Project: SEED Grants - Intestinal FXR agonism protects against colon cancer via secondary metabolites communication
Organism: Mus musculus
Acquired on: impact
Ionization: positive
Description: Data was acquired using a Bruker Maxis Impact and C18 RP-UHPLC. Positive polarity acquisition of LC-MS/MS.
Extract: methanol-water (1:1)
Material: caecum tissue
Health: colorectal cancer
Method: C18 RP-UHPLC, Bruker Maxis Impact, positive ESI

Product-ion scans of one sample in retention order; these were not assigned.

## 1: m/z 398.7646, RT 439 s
| m/z | rel. int. |
|---|---|
| 337.2067 | 100 |
| 319.1961 | 40 |
| 355.2177 | 29 |
| 163.0165 | 22 |
| 338.2109 | 17 |
| 331.2185 | 16 |
| 124.9988 | 11 |
| 184.0738 | 11 |
| 313.2135 | 9 |
| 339.2182 | 8 |
| 332.2229 | 7 |
| 320.2009 | 7 |
| 181.0266 | 6 |
| 216.9815 | 5 |

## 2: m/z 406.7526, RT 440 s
| m/z | rel. int. |
|---|---|
| 184.0732 | 100 |
| 335.1711 | 87 |
| 163.0168 | 49 |
| 337.2073 | 46 |
| 333.1509 | 45 |
| 334.1726 | 37 |
| 125.0004 | 28 |
| 189.0071 | 25 |
| 181.0273 | 25 |
| 351.1652 | 24 |
| 319.1937 | 21 |
| 352.1822 | 21 |
| 170.9928 | 19 |
| 185.0087 | 19 |

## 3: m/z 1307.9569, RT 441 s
| m/z | rel. int. |
|---|---|
| 184.0743 | 100 |
| 550.3898 | 51 |
| 758.5739 | 41 |
| 759.5826 | 20 |
| 1307.9575 | 19 |
| 780.5469 | 10 |
| 760.5836 | 9 |
| 551.3867 | 8 |
| 781.5649 | 8 |
| 552.4003 | 5 |
| 104.1098 | 5 |
| 146.9816 | 4 |

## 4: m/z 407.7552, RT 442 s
| m/z | rel. int. |
|---|---|
| 184.0741 | 100 |
| 163.0159 | 84 |
| 337.2061 | 82 |
| 335.1693 | 67 |
| 125.0000 | 51 |
| 319.1974 | 30 |
| 333.1530 | 26 |
| 189.0059 | 25 |
| 334.1696 | 24 |
| 174.9907 | 21 |
| 353.1790 | 21 |
| 191.0019 | 18 |
| 351.1668 | 18 |
| 338.2155 | 17 |

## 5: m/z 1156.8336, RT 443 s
| m/z | rel. int. |
|---|---|
| 780.5577 | 100 |
| 781.5615 | 44 |
| 721.4821 | 34 |
| 1156.8370 | 33 |
| 184.0720 | 32 |
| 597.4882 | 29 |
| 502.3336 | 23 |
| 777.5461 | 17 |
| 478.3301 | 16 |
| 575.5093 | 16 |
| 722.4868 | 16 |
| 782.5673 | 15 |
| 146.9818 | 14 |
| 598.4927 | 11 |

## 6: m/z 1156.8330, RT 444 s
| m/z | rel. int. |
|---|---|
| 780.5548 | 100 |
| 781.5583 | 36 |
| 721.4824 | 32 |
| 184.0746 | 23 |
| 1156.8368 | 23 |
| 597.4931 | 20 |
| 502.3344 | 18 |
| 478.3304 | 14 |
| 778.0566 | 13 |
| 722.4941 | 12 |
| 146.9830 | 12 |
| 782.5707 | 11 |
| 575.5120 | 11 |
| 778.5515 | 10 |

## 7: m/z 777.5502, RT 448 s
| m/z | rel. int. |
|---|---|
| 597.4902 | 100 |
| 146.9821 | 83 |
| 721.4840 | 77 |
| 575.5075 | 48 |
| 184.0738 | 39 |
| 598.4918 | 20 |
| 502.3351 | 20 |
| 722.4872 | 15 |
| 478.3327 | 14 |
| 576.5116 | 12 |
| 164.9946 | 6 |
| 465.2384 | 5 |
| 503.3310 | 5 |
| 777.5604 | 4 |

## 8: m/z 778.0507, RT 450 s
| m/z | rel. int. |
|---|---|
| 597.4911 | 100 |
| 146.9823 | 82 |
| 721.4827 | 81 |
| 575.5088 | 44 |
| 598.4941 | 31 |
| 184.0744 | 28 |
| 722.4879 | 23 |
| 576.5118 | 11 |
| 502.3333 | 10 |
| 478.3343 | 7 |
| 465.2398 | 6 |
| 164.9923 | 5 |

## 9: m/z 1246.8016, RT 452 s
| m/z | rel. int. |
|---|---|
| 184.0741 | 100 |
| 758.5763 | 40 |
| 759.5786 | 18 |
| 185.0772 | 6 |
| 760.5822 | 5 |

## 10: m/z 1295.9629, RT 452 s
| m/z | rel. int. |
|---|---|
| 184.0742 | 100 |
| 538.3905 | 45 |
| 758.5756 | 36 |
| 1295.9601 | 17 |
| 759.5779 | 16 |
| 539.3951 | 13 |
| 185.0777 | 5 |
| 104.1082 | 5 |
| 760.5836 | 5 |

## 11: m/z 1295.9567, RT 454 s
| m/z | rel. int. |
|---|---|
| 184.0735 | 100 |
| 538.3914 | 55 |
| 758.5748 | 45 |
| 1295.9584 | 26 |
| 759.5780 | 23 |
| 539.3922 | 16 |
| 185.0786 | 13 |
| 780.5717 | 9 |
| 104.1069 | 7 |
| 760.5801 | 5 |
| 781.5689 | 4 |
| 520.3906 | 4 |

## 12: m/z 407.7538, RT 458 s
| m/z | rel. int. |
|---|---|
| 163.0169 | 100 |
| 184.0742 | 94 |
| 335.1710 | 79 |
| 125.0001 | 46 |
| 337.2092 | 44 |
| 181.0279 | 37 |
| 333.1531 | 36 |
| 189.0069 | 35 |
| 336.1738 | 31 |
| 334.1726 | 29 |
| 174.9914 | 25 |
| 319.1978 | 24 |
| 185.0120 | 22 |
| 351.1653 | 17 |

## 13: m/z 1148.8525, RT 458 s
| m/z | rel. int. |
|---|---|
| 184.0738 | 100 |
| 780.5591 | 45 |
| 758.5737 | 27 |
| 781.5594 | 22 |
| 721.4865 | 18 |
| 759.5815 | 13 |
| 597.4913 | 10 |
| 146.9823 | 8 |
| 722.4859 | 7 |
| 782.5714 | 6 |
| 185.0763 | 5 |

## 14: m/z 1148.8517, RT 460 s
| m/z | rel. int. |
|---|---|
| 184.0741 | 100 |
| 780.5592 | 54 |
| 758.5735 | 32 |
| 781.5621 | 26 |
| 759.5802 | 21 |
| 721.4838 | 16 |
| 597.4907 | 13 |
| 146.9831 | 13 |
| 782.5722 | 9 |
| 722.4827 | 7 |
| 185.0763 | 6 |
| 760.5807 | 6 |

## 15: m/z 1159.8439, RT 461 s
| m/z | rel. int. |
|---|---|
| 780.5568 | 100 |
| 721.4826 | 42 |
| 781.5610 | 38 |
| 184.0743 | 33 |
| 597.4921 | 21 |
| 782.5651 | 20 |
| 146.9811 | 16 |
| 722.4862 | 15 |
| 478.3304 | 15 |
| 502.3312 | 12 |
| 575.5054 | 11 |
| 1156.8319 | 10 |
| 723.4930 | 8 |
| 1157.3335 | 8 |

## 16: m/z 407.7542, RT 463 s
| m/z | rel. int. |
|---|---|
| 163.0166 | 100 |
| 184.0736 | 88 |
| 335.1688 | 62 |
| 125.0003 | 45 |
| 337.2080 | 41 |
| 189.0062 | 34 |
| 333.1555 | 31 |
| 181.0262 | 26 |
| 334.1717 | 25 |
| 174.9906 | 19 |
| 170.9978 | 17 |
| 185.0090 | 17 |
| 86.0955 | 17 |
| 351.1651 | 16 |

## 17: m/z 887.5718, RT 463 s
| m/z | rel. int. |
|---|---|
| 627.5397 | 100 |
| 341.3070 | 59 |
| 628.5402 | 52 |
| 184.0731 | 32 |
| 203.1777 | 20 |
| 629.5485 | 15 |
| 342.3109 | 12 |
| 269.2262 | 11 |
| 133.1006 | 10 |
| 131.0854 | 7 |
| 267.2689 | 6 |
| 625.5124 | 6 |
| 95.0863 | 5 |
| 630.5629 | 5 |

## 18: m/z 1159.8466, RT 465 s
| m/z | rel. int. |
|---|---|
| 780.5566 | 100 |
| 781.5615 | 52 |
| 721.4813 | 34 |
| 184.0753 | 33 |
| 597.4908 | 22 |
| 782.5616 | 14 |
| 575.5045 | 13 |
| 722.4896 | 13 |
| 478.3333 | 11 |
| 146.9810 | 10 |
| 1156.8368 | 9 |
| 778.0478 | 9 |
| 1157.3342 | 9 |
| 502.3318 | 9 |

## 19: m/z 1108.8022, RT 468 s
| m/z | rel. int. |
|---|---|
| 780.5561 | 100 |
| 781.5598 | 42 |
| 721.4839 | 32 |
| 597.4907 | 21 |
| 146.9820 | 13 |
| 722.4834 | 12 |
| 782.5677 | 12 |
| 598.4922 | 7 |
| 723.4965 | 4 |

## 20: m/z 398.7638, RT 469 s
| m/z | rel. int. |
|---|---|
| 337.2061 | 100 |
| 319.1985 | 55 |
| 338.2111 | 31 |
| 355.2184 | 28 |
| 125.0012 | 16 |
| 163.0158 | 16 |
| 331.2173 | 15 |
| 320.2012 | 11 |
| 313.2081 | 10 |
| 184.0744 | 10 |
| 296.2911 | 9 |
| 174.1289 | 8 |
| 295.1953 | 7 |
| 264.2666 | 7 |

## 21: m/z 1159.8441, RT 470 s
| m/z | rel. int. |
|---|---|
| 780.5587 | 100 |
| 184.0738 | 62 |
| 781.5641 | 46 |
| 721.4801 | 34 |
| 146.9817 | 25 |
| 597.4883 | 23 |
| 722.4873 | 16 |
| 502.3316 | 14 |
| 782.5640 | 13 |
| 598.4989 | 13 |
| 758.5750 | 13 |
| 1157.3384 | 10 |
| 1157.8451 | 10 |
| 478.3374 | 10 |

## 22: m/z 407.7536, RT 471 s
| m/z | rel. int. |
|---|---|
| 184.0748 | 100 |
| 335.1691 | 51 |
| 163.0156 | 46 |
| 334.1703 | 38 |
| 189.0065 | 35 |
| 125.0005 | 34 |
| 181.0268 | 32 |
| 337.2075 | 27 |
| 170.9952 | 26 |
| 333.1518 | 21 |
| 264.2693 | 18 |
| 203.0223 | 17 |
| 336.1711 | 16 |
| 319.1933 | 15 |

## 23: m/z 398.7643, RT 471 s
| m/z | rel. int. |
|---|---|
| 337.2074 | 100 |
| 319.1935 | 47 |
| 163.0152 | 25 |
| 355.2169 | 16 |
| 338.2072 | 14 |
| 296.2953 | 10 |
| 313.2100 | 10 |
| 125.0022 | 9 |
| 339.2108 | 7 |
| 184.0753 | 7 |
| 165.0038 | 6 |
| 331.2172 | 6 |
| 216.9752 | 6 |
| 356.2316 | 6 |

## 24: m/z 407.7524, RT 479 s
| m/z | rel. int. |
|---|---|
| 184.0744 | 100 |
| 163.0158 | 69 |
| 125.0013 | 41 |
| 335.1694 | 41 |
| 189.0074 | 36 |
| 337.2090 | 29 |
| 181.0287 | 23 |
| 333.1535 | 20 |
| 203.0227 | 19 |
| 334.1703 | 17 |
| 262.2481 | 16 |
| 319.1929 | 16 |
| 185.0113 | 15 |
| 190.9987 | 14 |

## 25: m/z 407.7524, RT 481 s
| m/z | rel. int. |
|---|---|
| 163.0154 | 100 |
| 184.0751 | 93 |
| 335.1716 | 46 |
| 125.0003 | 35 |
| 189.0066 | 31 |
| 203.0196 | 28 |
| 334.1721 | 25 |
| 337.2042 | 25 |
| 185.0112 | 23 |
| 191.0011 | 21 |
| 319.1949 | 17 |
| 199.0245 | 16 |
| 264.2700 | 15 |
| 86.0981 | 15 |

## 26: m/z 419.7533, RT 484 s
| m/z | rel. int. |
|---|---|
| 184.0744 | 100 |
| 189.0063 | 67 |
| 163.0153 | 56 |
| 335.1680 | 48 |
| 337.2083 | 38 |
| 185.0128 | 37 |
| 334.1679 | 35 |
| 124.9991 | 34 |
| 333.1555 | 28 |
| 86.0983 | 27 |
| 181.0279 | 26 |
| 170.9914 | 25 |
| 319.1955 | 23 |
| 174.9919 | 22 |

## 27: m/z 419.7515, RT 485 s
| m/z | rel. int. |
|---|---|
| 184.0722 | 100 |
| 163.0157 | 66 |
| 189.0058 | 43 |
| 185.0112 | 40 |
| 335.1699 | 37 |
| 169.0145 | 30 |
| 124.9992 | 30 |
| 174.9894 | 28 |
| 143.0041 | 25 |
| 336.1685 | 24 |
| 258.0103 | 24 |
| 337.2059 | 23 |
| 331.1350 | 23 |
| 170.9934 | 22 |

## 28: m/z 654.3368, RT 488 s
| m/z | rel. int. |
|---|---|
| 581.2454 | 100 |
| 637.3107 | 43 |
| 582.2509 | 31 |
| 525.1841 | 24 |
| 393.0892 | 21 |
| 638.3148 | 17 |
| 337.0261 | 11 |
| 526.1930 | 9 |
| 469.1202 | 9 |
| 239.0447 | 4 |

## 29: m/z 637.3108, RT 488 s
| m/z | rel. int. |
|---|---|
| 581.2496 | 100 |
| 525.1868 | 57 |
| 337.0247 | 39 |
| 582.2477 | 36 |
| 393.0872 | 36 |
| 637.3076 | 36 |
| 184.0754 | 21 |
| 526.1855 | 17 |
| 469.1200 | 14 |
| 239.0467 | 14 |
| 583.2458 | 12 |
| 394.0872 | 10 |
| 527.1872 | 7 |
| 148.1179 | 6 |

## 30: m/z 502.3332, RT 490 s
| m/z | rel. int. |
|---|---|
| 356.2646 | 100 |
| 357.2616 | 47 |
| 218.1204 | 38 |
| 242.1169 | 32 |
| 358.2650 | 17 |
| 244.1310 | 9 |
| 484.3197 | 8 |
| 148.0870 | 8 |
| 257.1463 | 8 |
| 95.0809 | 8 |
| 485.3095 | 7 |
| 296.0853 | 7 |
| 500.4886 | 7 |
| 228.1376 | 6 |

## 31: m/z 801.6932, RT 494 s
| m/z | rel. int. |
|---|---|
| 184.0737 | 100 |
| 621.4877 | 87 |
| 146.9820 | 61 |
| 745.4833 | 55 |
| 599.5052 | 30 |
| 622.4930 | 22 |
| 746.4865 | 17 |
| 502.3321 | 10 |
| 185.0771 | 9 |
| 465.2404 | 7 |
| 600.5146 | 6 |
| 164.9926 | 5 |
| 623.5033 | 4 |

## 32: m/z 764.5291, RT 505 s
| m/z | rel. int. |
|---|---|
| 184.0737 | 100 |
| 623.5068 | 49 |
| 624.5112 | 20 |
| 185.0767 | 17 |
| 186.0787 | 6 |
| 761.5884 | 4 |
| 239.2381 | 4 |
| 354.2809 | 4 |
| 625.5144 | 4 |

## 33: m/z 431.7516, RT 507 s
| m/z | rel. int. |
|---|---|
| 184.0739 | 100 |
| 163.0159 | 64 |
| 124.9999 | 29 |
| 209.0101 | 23 |
| 189.0083 | 22 |
| 191.0000 | 20 |
| 140.9874 | 18 |
| 419.2633 | 17 |
| 185.0091 | 14 |
| 382.1703 | 14 |
| 169.0157 | 13 |
| 157.0164 | 13 |
| 181.0225 | 11 |
| 153.9913 | 11 |

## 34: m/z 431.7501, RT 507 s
| m/z | rel. int. |
|---|---|
| 184.0729 | 100 |
| 163.0155 | 87 |
| 125.0014 | 34 |
| 209.0074 | 31 |
| 181.0219 | 31 |
| 419.2572 | 30 |
| 191.0006 | 24 |
| 382.1719 | 20 |
| 140.9851 | 19 |
| 142.9992 | 19 |
| 153.9956 | 19 |
| 189.0051 | 19 |
| 186.9920 | 14 |
| 194.9969 | 14 |

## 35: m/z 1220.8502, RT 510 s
| m/z | rel. int. |
|---|---|
| 184.0736 | 100 |
| 828.5562 | 54 |
| 806.5760 | 33 |
| 829.5593 | 25 |
| 769.4836 | 18 |
| 807.5804 | 14 |
| 645.4895 | 13 |
| 770.4876 | 9 |
| 646.4932 | 7 |
| 808.5876 | 7 |
| 185.0776 | 6 |
| 146.9826 | 6 |
| 830.5629 | 6 |

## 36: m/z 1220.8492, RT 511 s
| m/z | rel. int. |
|---|---|
| 184.0735 | 100 |
| 828.5594 | 66 |
| 806.5743 | 46 |
| 829.5609 | 28 |
| 807.5798 | 26 |
| 645.4895 | 26 |
| 769.4820 | 24 |
| 770.4882 | 12 |
| 830.5669 | 9 |
| 646.4949 | 9 |
| 808.5834 | 7 |
| 185.0764 | 7 |
| 198.0907 | 6 |
| 623.5091 | 6 |

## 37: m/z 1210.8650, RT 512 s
| m/z | rel. int. |
|---|---|
| 184.0732 | 100 |
| 806.5740 | 33 |
| 828.5546 | 25 |
| 807.5782 | 17 |
| 829.5588 | 15 |
| 808.5829 | 13 |
| 769.4841 | 12 |
| 645.4883 | 10 |
| 784.5873 | 6 |
| 623.5045 | 6 |
| 786.6064 | 6 |
| 185.0762 | 6 |
| 146.9806 | 5 |
| 809.5945 | 5 |

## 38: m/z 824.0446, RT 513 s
| m/z | rel. int. |
|---|---|
| 184.0737 | 100 |
| 645.4873 | 29 |
| 478.3290 | 16 |
| 769.4832 | 16 |
| 502.3323 | 13 |
| 550.3324 | 10 |
| 146.9831 | 8 |
| 623.5089 | 8 |
| 185.0780 | 6 |
| 504.3488 | 5 |
| 551.3370 | 5 |
| 506.3620 | 4 |
| 503.3329 | 4 |

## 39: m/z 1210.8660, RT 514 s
| m/z | rel. int. |
|---|---|
| 184.0736 | 100 |
| 806.5731 | 30 |
| 828.5561 | 29 |
| 807.5754 | 17 |
| 769.4838 | 14 |
| 808.5844 | 14 |
| 829.5572 | 12 |
| 645.4910 | 9 |
| 185.0765 | 6 |
| 146.9821 | 6 |
| 770.4871 | 6 |
| 646.4945 | 5 |
| 623.5046 | 5 |
| 784.5928 | 5 |

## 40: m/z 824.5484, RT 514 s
| m/z | rel. int. |
|---|---|
| 184.0737 | 100 |
| 645.4895 | 56 |
| 769.4827 | 36 |
| 146.9824 | 20 |
| 502.3323 | 18 |
| 623.5068 | 15 |
| 550.3341 | 14 |
| 478.3325 | 11 |
| 185.0759 | 10 |
| 551.3345 | 7 |
| 503.3350 | 6 |
| 504.3450 | 6 |
| 506.3644 | 5 |

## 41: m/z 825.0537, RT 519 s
| m/z | rel. int. |
|---|---|
| 184.0737 | 100 |
| 645.4890 | 69 |
| 769.4837 | 42 |
| 146.9821 | 20 |
| 502.3346 | 16 |
| 623.5074 | 15 |
| 550.3348 | 13 |
| 646.4911 | 9 |
| 478.3325 | 9 |
| 185.0779 | 7 |
| 506.3616 | 6 |
| 551.3364 | 5 |
| 770.4909 | 5 |

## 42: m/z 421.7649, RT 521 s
| m/z | rel. int. |
|---|---|
| 163.0127 | 100 |
| 184.0741 | 93 |
| 189.0064 | 56 |
| 124.9988 | 45 |
| 181.0274 | 44 |
| 225.0413 | 39 |
| 367.1966 | 29 |
| 185.0139 | 27 |
| 174.9885 | 27 |
| 191.0018 | 20 |
| 154.9975 | 20 |
| 149.0106 | 19 |
| 172.9887 | 19 |
| 334.1765 | 19 |

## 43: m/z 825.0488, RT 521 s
| m/z | rel. int. |
|---|---|
| 184.0735 | 100 |
| 645.4883 | 62 |
| 769.4844 | 37 |
| 146.9818 | 19 |
| 623.5068 | 16 |
| 502.3310 | 14 |
| 550.3336 | 12 |
| 478.3314 | 11 |
| 646.4944 | 10 |
| 506.3627 | 6 |
| 185.0765 | 5 |
| 513.2418 | 5 |
| 503.3382 | 4 |
| 770.4863 | 4 |

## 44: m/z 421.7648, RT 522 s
| m/z | rel. int. |
|---|---|
| 163.0146 | 100 |
| 184.0730 | 85 |
| 189.0069 | 68 |
| 367.1954 | 56 |
| 170.9950 | 50 |
| 174.9904 | 44 |
| 181.0239 | 40 |
| 185.0117 | 38 |
| 124.9987 | 27 |
| 143.0006 | 26 |
| 164.0178 | 26 |
| 157.0154 | 26 |
| 203.0185 | 25 |
| 186.9923 | 22 |

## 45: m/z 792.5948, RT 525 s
| m/z | rel. int. |
|---|---|
| 184.0740 | 100 |
| 185.0771 | 20 |
| 186.0780 | 12 |

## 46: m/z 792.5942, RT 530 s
| m/z | rel. int. |
|---|---|
| 184.0736 | 100 |
| 185.0769 | 19 |
| 186.0776 | 13 |

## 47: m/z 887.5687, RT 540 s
| m/z | rel. int. |
|---|---|
| 627.5355 | 100 |
| 341.3058 | 63 |
| 184.0736 | 51 |
| 628.5384 | 38 |
| 342.3119 | 13 |
| 203.1784 | 11 |
| 629.5412 | 9 |
| 283.0201 | 8 |
| 502.3257 | 7 |
| 287.2326 | 6 |
| 269.2301 | 6 |
| 603.5311 | 5 |
| 204.1834 | 5 |
| 245.2245 | 5 |

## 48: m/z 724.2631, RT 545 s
| m/z | rel. int. |
|---|---|
| 683.2357 | 100 |
| 184.0737 | 64 |
| 685.2358 | 49 |
| 684.2389 | 25 |
| 667.2047 | 8 |
| 185.0765 | 7 |
| 668.2115 | 6 |
| 686.2355 | 6 |
| 101.0703 | 4 |
| 721.5549 | 4 |

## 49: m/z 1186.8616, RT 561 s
| m/z | rel. int. |
|---|---|
| 184.0736 | 100 |
| 804.5550 | 26 |
| 782.5698 | 21 |
| 745.4800 | 15 |
| 808.5859 | 13 |
| 621.4870 | 12 |
| 805.5554 | 11 |
| 783.5761 | 11 |
| 806.5693 | 11 |
| 185.0749 | 7 |
| 786.5968 | 7 |
| 146.9818 | 6 |
| 746.4846 | 5 |
| 622.4906 | 5 |

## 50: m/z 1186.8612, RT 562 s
| m/z | rel. int. |
|---|---|
| 184.0731 | 100 |
| 782.5739 | 28 |
| 804.5534 | 26 |
| 805.5618 | 15 |
| 808.5880 | 13 |
| 621.4881 | 13 |
| 745.4803 | 12 |
| 783.5778 | 11 |
| 786.5990 | 9 |
| 806.5722 | 8 |
| 746.4853 | 7 |
| 185.0755 | 6 |
| 146.9830 | 6 |
| 809.5909 | 6 |

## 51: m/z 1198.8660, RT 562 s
| m/z | rel. int. |
|---|---|
| 184.0728 | 100 |
| 804.5542 | 35 |
| 805.5586 | 20 |
| 832.5847 | 18 |
| 782.5720 | 17 |
| 810.6016 | 15 |
| 621.4932 | 12 |
| 783.5764 | 11 |
| 808.5822 | 11 |
| 745.4946 | 9 |
| 746.4827 | 8 |
| 146.9840 | 7 |
| 806.5609 | 6 |
| 649.5212 | 6 |

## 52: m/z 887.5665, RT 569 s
| m/z | rel. int. |
|---|---|
| 627.5390 | 100 |
| 184.0725 | 91 |
| 628.5455 | 53 |
| 341.3056 | 39 |
| 283.0179 | 16 |
| 629.5543 | 14 |
| 339.2901 | 12 |
| 203.1777 | 11 |
| 109.0994 | 9 |
| 177.1380 | 8 |
| 625.5266 | 8 |
| 153.1604 | 8 |
| 395.3135 | 8 |
| 204.1879 | 7 |

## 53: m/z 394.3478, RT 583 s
| m/z | rel. int. |
|---|---|
| 394.3468 | 100 |
| 134.1017 | 18 |
| 184.0745 | 11 |
| 264.2656 | 10 |
| 239.1632 | 7 |
| 282.0362 | 7 |
| 297.3029 | 7 |
| 163.0525 | 7 |
| 184.0521 | 7 |
| 163.0845 | 6 |
| 380.3116 | 6 |
| 323.2763 | 6 |

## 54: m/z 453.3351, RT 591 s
| m/z | rel. int. |
|---|---|
| 187.0352 | 100 |
| 188.0403 | 12 |
| 453.3390 | 11 |

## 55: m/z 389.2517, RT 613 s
| m/z | rel. int. |
|---|---|
| 389.2533 | 100 |
| 387.2350 | 33 |
| 387.2803 | 22 |
| 289.1226 | 9 |
| 165.1075 | 9 |
| 202.1679 | 8 |
| 111.0931 | 8 |
| 211.1480 | 8 |
| 122.0601 | 7 |
| 138.1002 | 7 |
| 256.9973 | 7 |
| 300.0923 | 7 |
| 81.0718 | 7 |
| 172.0910 | 7 |

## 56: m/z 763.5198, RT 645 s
| m/z | rel. int. |
|---|---|
| 184.0732 | 100 |
| 101.0718 | 34 |
| 185.0763 | 13 |

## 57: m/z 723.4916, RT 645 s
| m/z | rel. int. |
|---|---|
| 495.2683 | 100 |
| 551.3301 | 96 |
| 607.3917 | 80 |
| 663.4538 | 37 |
| 552.3340 | 31 |
| 608.3970 | 24 |
| 496.2702 | 23 |
| 439.2047 | 21 |
| 685.4411 | 18 |
| 664.4567 | 16 |
| 440.2108 | 8 |
| 553.3387 | 6 |
| 542.4890 | 6 |
| 609.4030 | 5 |

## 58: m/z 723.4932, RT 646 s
| m/z | rel. int. |
|---|---|
| 495.2681 | 100 |
| 551.3283 | 95 |
| 607.3917 | 80 |
| 663.4584 | 52 |
| 496.2763 | 33 |
| 439.2012 | 32 |
| 552.3286 | 25 |
| 608.4031 | 21 |
| 685.4411 | 19 |
| 542.4947 | 18 |
| 666.4885 | 14 |
| 664.4564 | 13 |
| 497.2923 | 9 |
| 553.3264 | 8 |

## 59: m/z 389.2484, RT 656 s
| m/z | rel. int. |
|---|---|
| 389.2510 | 100 |
| 387.2679 | 38 |
| 387.2354 | 34 |
| 225.0429 | 8 |
| 219.1856 | 6 |
| 253.1939 | 5 |
| 158.0921 | 5 |
| 240.0404 | 5 |
| 133.0638 | 5 |
| 213.0496 | 5 |

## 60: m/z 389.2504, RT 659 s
| m/z | rel. int. |
|---|---|
| 389.2503 | 100 |
| 387.2330 | 24 |
| 387.2769 | 16 |
| 120.0917 | 7 |
| 240.1629 | 7 |
| 163.0167 | 6 |
| 387.1851 | 6 |

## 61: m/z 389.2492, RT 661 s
| m/z | rel. int. |
|---|---|
| 389.2528 | 100 |
| 387.2367 | 41 |
| 387.2708 | 34 |
| 225.0461 | 7 |
| 223.0678 | 7 |
| 131.0062 | 6 |
| 187.1249 | 6 |

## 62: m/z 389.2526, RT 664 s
| m/z | rel. int. |
|---|---|
| 389.2518 | 100 |
| 387.2372 | 44 |
| 334.2853 | 7 |
| 120.9774 | 7 |
| 196.0536 | 7 |
| 251.0962 | 6 |
| 387.4244 | 6 |
| 292.1495 | 6 |

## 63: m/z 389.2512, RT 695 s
| m/z | rel. int. |
|---|---|
| 389.2515 | 100 |
| 387.2340 | 43 |
| 387.2720 | 31 |
| 387.1992 | 10 |
| 97.0728 | 8 |
| 387.3939 | 7 |
| 330.1446 | 6 |
| 247.0323 | 5 |
| 255.1539 | 5 |

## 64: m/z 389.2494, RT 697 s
| m/z | rel. int. |
|---|---|
| 389.2509 | 100 |
| 387.2333 | 19 |
| 215.1247 | 10 |
| 387.2670 | 9 |
| 364.1546 | 7 |
| 303.1293 | 6 |
| 279.1375 | 6 |

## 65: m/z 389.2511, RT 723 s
| m/z | rel. int. |
|---|---|
| 389.2493 | 100 |
| 387.2331 | 39 |
| 387.2694 | 16 |
| 225.0436 | 10 |
| 386.2914 | 7 |
| 207.0661 | 7 |
| 140.9987 | 7 |
| 179.1154 | 6 |
| 331.0923 | 6 |
| 269.1144 | 6 |
| 289.0879 | 6 |
| 213.1477 | 6 |
| 333.1217 | 5 |

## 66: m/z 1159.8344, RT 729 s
| m/z | rel. int. |
|---|---|
| 780.5517 | 100 |
| 781.5542 | 44 |
| 721.4775 | 30 |
| 597.4855 | 21 |
| 782.5608 | 18 |
| 184.0724 | 17 |
| 146.9811 | 16 |
| 722.4808 | 13 |
| 598.4871 | 9 |
| 575.5028 | 6 |
| 723.4890 | 5 |
| 783.5674 | 4 |

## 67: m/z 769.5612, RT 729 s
| m/z | rel. int. |
|---|---|
| 184.0722 | 100 |
| 597.4847 | 12 |
| 146.9812 | 12 |
| 721.4767 | 10 |
| 758.5688 | 9 |
| 185.0753 | 6 |
| 575.5011 | 5 |
| 598.4874 | 4 |
| 722.4810 | 4 |
| 759.5710 | 4 |

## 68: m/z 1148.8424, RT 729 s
| m/z | rel. int. |
|---|---|
| 184.0722 | 100 |
| 780.5515 | 48 |
| 758.5689 | 33 |
| 781.5548 | 23 |
| 721.4772 | 15 |
| 759.5716 | 15 |
| 597.4839 | 11 |
| 782.5612 | 9 |
| 722.4816 | 9 |
| 146.9815 | 8 |
| 760.5798 | 7 |
| 185.0752 | 6 |
| 598.4893 | 5 |

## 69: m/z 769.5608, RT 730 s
| m/z | rel. int. |
|---|---|
| 184.0724 | 100 |
| 146.9807 | 13 |
| 597.4852 | 9 |
| 721.4786 | 8 |
| 758.5693 | 7 |
| 185.0759 | 6 |
| 575.5023 | 5 |

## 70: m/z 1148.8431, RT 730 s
| m/z | rel. int. |
|---|---|
| 184.0720 | 100 |
| 780.5504 | 51 |
| 758.5685 | 33 |
| 781.5552 | 23 |
| 721.4786 | 16 |
| 759.5732 | 15 |
| 597.4852 | 13 |
| 782.5601 | 9 |
| 146.9807 | 9 |
| 722.4794 | 7 |
| 760.5766 | 5 |
| 185.0748 | 5 |
| 575.5036 | 4 |

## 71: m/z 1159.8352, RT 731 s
| m/z | rel. int. |
|---|---|
| 780.5510 | 100 |
| 781.5538 | 50 |
| 721.4774 | 32 |
| 597.4848 | 21 |
| 184.0724 | 18 |
| 782.5585 | 17 |
| 146.9816 | 17 |
| 722.4822 | 13 |
| 598.4869 | 10 |
| 575.5031 | 6 |
| 758.5659 | 5 |
| 723.4872 | 4 |

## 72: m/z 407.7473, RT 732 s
| m/z | rel. int. |
|---|---|
| 184.0723 | 100 |
| 163.0143 | 96 |
| 189.0045 | 58 |
| 124.9993 | 52 |
| 335.1643 | 47 |
| 174.9888 | 41 |
| 170.9941 | 29 |
| 185.0096 | 28 |
| 181.0249 | 28 |
| 191.0004 | 25 |
| 86.0973 | 21 |
| 140.9839 | 21 |
| 333.1490 | 19 |
| 203.0199 | 18 |

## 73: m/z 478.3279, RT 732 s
| m/z | rel. int. |
|---|---|
| 478.3304 | 100 |
| 163.0167 | 63 |
| 184.0737 | 43 |
| 125.0005 | 24 |
| 419.2552 | 23 |
| 185.0140 | 13 |
| 151.0111 | 11 |
| 96.0915 | 11 |
| 166.9950 | 10 |
| 194.0896 | 10 |
| 214.9180 | 10 |
| 221.9096 | 9 |
| 102.0932 | 9 |
| 315.0126 | 9 |

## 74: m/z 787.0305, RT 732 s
| m/z | rel. int. |
|---|---|
| 184.0721 | 100 |
| 502.3284 | 92 |
| 478.3277 | 61 |
| 503.3312 | 30 |
| 575.5023 | 22 |
| 479.3325 | 16 |
| 496.2313 | 12 |
| 576.5057 | 8 |
| 520.2330 | 8 |
| 504.3362 | 8 |
| 363.9834 | 7 |
| 443.2535 | 6 |
| 514.2428 | 6 |
| 185.0752 | 5 |

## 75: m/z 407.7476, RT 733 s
| m/z | rel. int. |
|---|---|
| 163.0143 | 100 |
| 184.0723 | 90 |
| 335.1656 | 69 |
| 124.9995 | 56 |
| 189.0045 | 47 |
| 174.9890 | 35 |
| 333.1494 | 30 |
| 181.0240 | 27 |
| 170.9942 | 26 |
| 185.0096 | 25 |
| 334.1665 | 22 |
| 86.0970 | 19 |
| 190.9993 | 18 |
| 140.9843 | 17 |

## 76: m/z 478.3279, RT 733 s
| m/z | rel. int. |
|---|---|
| 478.3251 | 100 |
| 163.0168 | 51 |
| 419.2528 | 24 |
| 184.0717 | 18 |
| 132.9984 | 16 |
| 124.9980 | 16 |
| 191.0015 | 15 |
| 335.1660 | 11 |
| 300.0767 | 11 |
| 329.1805 | 10 |
| 289.8063 | 9 |
| 79.0575 | 9 |
| 254.9433 | 9 |
| 327.8586 | 8 |

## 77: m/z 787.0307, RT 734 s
| m/z | rel. int. |
|---|---|
| 184.0722 | 100 |
| 502.3279 | 85 |
| 478.3282 | 47 |
| 503.3308 | 22 |
| 575.5000 | 14 |
| 479.3328 | 13 |
| 504.3389 | 9 |
| 443.2532 | 7 |
| 576.5041 | 7 |
| 496.2314 | 6 |
| 185.0752 | 6 |
| 124.9997 | 5 |

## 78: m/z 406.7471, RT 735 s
| m/z | rel. int. |
|---|---|
| 335.1649 | 100 |
| 163.0148 | 65 |
| 333.1504 | 43 |
| 184.0723 | 43 |
| 124.9996 | 35 |
| 351.1593 | 22 |
| 336.1692 | 20 |
| 337.2035 | 20 |
| 334.1654 | 19 |
| 331.1342 | 18 |
| 353.1770 | 17 |
| 181.0251 | 15 |
| 86.0967 | 11 |
| 255.0682 | 11 |

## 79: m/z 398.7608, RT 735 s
| m/z | rel. int. |
|---|---|
| 337.2036 | 100 |
| 319.1934 | 35 |
| 355.2145 | 22 |
| 338.2065 | 18 |
| 163.0147 | 17 |
| 331.2145 | 13 |
| 124.9995 | 10 |
| 184.0720 | 8 |
| 313.2036 | 6 |
| 320.1974 | 5 |
| 356.2172 | 4 |

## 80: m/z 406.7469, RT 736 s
| m/z | rel. int. |
|---|---|
| 335.1654 | 100 |
| 163.0146 | 54 |
| 333.1501 | 48 |
| 184.0724 | 28 |
| 124.9994 | 28 |
| 351.1607 | 27 |
| 337.2043 | 19 |
| 353.1761 | 19 |
| 336.1699 | 18 |
| 331.1345 | 17 |
| 86.0968 | 12 |
| 181.0243 | 11 |
| 334.1630 | 11 |
| 255.0658 | 11 |

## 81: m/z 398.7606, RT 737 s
| m/z | rel. int. |
|---|---|
| 337.2039 | 100 |
| 319.1928 | 33 |
| 355.2140 | 20 |
| 338.2062 | 20 |
| 163.0149 | 18 |
| 331.2141 | 17 |
| 124.9995 | 10 |
| 184.0721 | 7 |
| 320.1940 | 7 |
| 313.2029 | 6 |
| 339.2151 | 5 |
| 216.9769 | 4 |

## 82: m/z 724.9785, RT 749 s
| m/z | rel. int. |
|---|---|
| 701.9627 | 100 |
| 703.9587 | 38 |
| 683.9527 | 29 |
| 711.9540 | 24 |
| 702.9584 | 14 |
| 685.9478 | 8 |
| 602.0146 | 7 |
| 622.0181 | 7 |
| 713.9478 | 6 |
| 582.0127 | 6 |
| 681.9542 | 5 |
| 721.9606 | 4 |
| 705.9591 | 4 |
| 168.9504 | 4 |
